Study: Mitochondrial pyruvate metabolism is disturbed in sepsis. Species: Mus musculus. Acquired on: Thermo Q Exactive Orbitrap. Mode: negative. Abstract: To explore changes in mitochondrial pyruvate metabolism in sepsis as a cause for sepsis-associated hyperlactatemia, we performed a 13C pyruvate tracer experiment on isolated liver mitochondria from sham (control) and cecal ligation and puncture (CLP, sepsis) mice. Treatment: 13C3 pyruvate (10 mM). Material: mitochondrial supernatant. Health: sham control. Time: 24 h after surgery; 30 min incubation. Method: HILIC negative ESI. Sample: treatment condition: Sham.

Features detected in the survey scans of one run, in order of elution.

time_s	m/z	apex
1488	283.238	1.5e6
1488	213.149	9.9e5
1488	340.174	7.2e5
1488	345.274	5.9e5
1488	130.087	3.0e5
1489	320.162	1.3e6
1489	289.164	9.1e5
1489	138.092	7.7e5
1489	250.108	4.0e5
1489	213.132	3.3e5
1489	266.139	2.1e6
1489	340.138	8.8e5
1489	285.253	6.2e5
1489	456.296	4.6e5
1489	303.199	3.7e5
1490	411.121	6.9e5
1490	181.123	3.2e5
1491	344.261	7.7e5
1491	243.170	4.2e6
1491	225.160	6.4e5
1491	267.142	4.0e5
1492	158.107	4.5e5
1492	226.151	5.5e5
1492	241.144	3.7e5
1493	157.100	3.7e5
1493	255.207	7.8e5
1495	312.180	4.0e6
1495	238.108	3.4e6
1495	315.227	7.3e5
1495	323.196	4.0e5
1496	296.149	1.6e6
1496	324.144	8.8e5
1496	306.133	5.5e5
1497	220.097	6.3e5
1497	341.206	7.3e5
1497	556.360	6.3e5
1497	236.096	4.2e5
1497	398.126	3.0e5
1498	375.277	1.1e6
1498	329.206	1.0e6
1498	334.177	4.5e5
1498	377.274	3.6e5
1500	509.359	1.9e6
1501	281.194	8.4e6
1501	574.386	3.6e5
1502	280.182	3.1e5
1503	268.154	4.5e6
1503	318.182	8.9e5
1503	510.363	6.2e5
1503	321.180	5.7e5
1503	144.111	5.5e5
1503	237.160	4.5e5
1503	347.232	1.6e6
1503	152.072	3.7e5
1503	178.124	3.5e5
1503	483.307	3.3e5
1504	407.254	4.4e5
1504	199.145	4.2e5
1504	219.050	3.2e5
1504	495.343	3.4e5
1505	143.108	6.4e6
1505	254.175	4.8e6
1505	128.072	7.6e5
1505	282.198	6.2e5
1505	277.191	5.1e5
1505	255.171	4.8e5
1505	315.199	3.2e5
1506	348.235	3.7e5
1506	356.078	3.3e5
1507	203.056	3.3e5
1507	253.168	5.7e5
1508	354.190	2.6e6
1508	153.092	6.4e5
1508	227.176	3.4e5
1508	345.201	3.2e5
1508	320.179	3.1e5
1509	393.201	3.3e5
1510	352.156	7.6e5
1510	522.355	5.9e5
1511	225.149	5.7e5
1511	257.150	3.1e5
1511	212.137	3.1e5
1511	413.264	6.6e5
1511	239.176	5.8e5
1512	222.113	1.5e6
1512	401.264	3.2e5
1512	147.030	6.3e5
1512	294.134	4.0e5
1513	303.227	1.0e6
1513	338.159	3.4e5
1514	295.238	4.1e5
1515	285.189	4.2e5
1515	187.134	4.0e5
1515	295.201	4.8e6
1515	357.237	1.9e6
1515	201.149	5.6e5
1515	285.217	3.6e5
1516	348.193	7.5e5
1516	344.169	5.2e5
1516	412.142	3.9e5
1516	356.261	3.3e5
1516	540.373	3.8e5
1516	239.128	3.8e5
1516	320.185	3.6e5
1516	375.212	3.3e5
1516	239.148	3.1e5
1517	284.185	2.7e6
1517	284.149	2.6e6
1517	209.105	1.5e6
1517	250.217	3.8e5
1517	230.175	3.6e5
1517	298.220	3.5e5
1518	296.185	9.4e6
1518	367.295	7.8e5
1518	625.443	7.2e5
1518	351.263	5.8e5
1518	194.155	4.5e5
1518	358.241	3.9e5
1518	208.101	3.5e5
1519	136.077	5.2e5
1519	285.152	3.9e5
1519	265.131	3.6e5
1519	297.217	2.0e6
1519	539.370	1.3e6
1519	241.191	1.0e6
1520	355.258	1.5e6
1520	328.248	5.0e5
1520	372.321	3.2e5
1520	257.150	3.0e5
1520	244.174	4.6e5
1522	280.154	1.1e6
1522	343.222	3.0e5
1522	252.160	2.0e6
1522	172.958	5.3e5
1523	426.340	1.8e6
1523	301.212	1.0e6
1523	303.191	2.6e6
1523	271.173	3.3e5
1523	328.230	3.2e5
1524	553.385	1.5e6
1524	312.126	1.2e6
1524	481.328	1.2e6
1524	498.354	8.8e5
1524	253.163	3.1e5
1525	236.201	6.5e5
1525	580.470	6.0e5
1525	484.339	5.4e5
1525	322.162	4.8e5
1525	536.370	3.5e5
1526	425.337	6.9e6
1526	154.124	9.9e5
1526	355.294	5.3e5
1526	304.194	4.2e5
1526	537.354	4.1e5
1526	257.186	3.6e6
1526	467.312	1.2e6
1526	253.144	1.1e6
1526	272.149	6.6e5
1526	242.167	5.5e5
1526	240.153	4.6e5
1526	482.331	3.3e5
1526	538.386	3.1e5
1526	338.232	3.1e5
1527	265.199	4.5e5
1527	171.150	2.0e6
1527	184.170	1.5e6
1527	413.301	9.8e5
1527	342.190	8.3e5
1527	171.122	6.6e5
1527	209.154	3.9e5
1528	98.061	3.9e6
1528	233.118	2.3e6
1528	264.243	5.4e5
1528	291.170	3.3e5
1528	523.375	1.3e6
1528	372.257	3.1e5
1529	343.230	2.0e6
1529	317.206	1.6e6
1529	325.211	1.2e6
1529	399.285	3.6e5
1529	126.092	3.5e5
1530	343.258	5.0e6
1530	525.391	1.8e6
1531	172.909	3.1e5
1532	198.150	3.0e6
1533	350.231	8.8e5
1533	142.124	5.9e6
1533	320.198	9.1e5
1533	234.121	3.7e5
1533	206.155	3.2e5
1534	293.162	3.3e5
1534	511.375	1.3e6
1534	315.179	4.4e5
1535	283.238	2.2e6
1535	213.149	8.5e5
1535	260.165	6.2e5
1535	143.127	5.4e5
1535	134.025	3.8e5
1535	371.290	3.6e5
1535	199.153	3.3e5
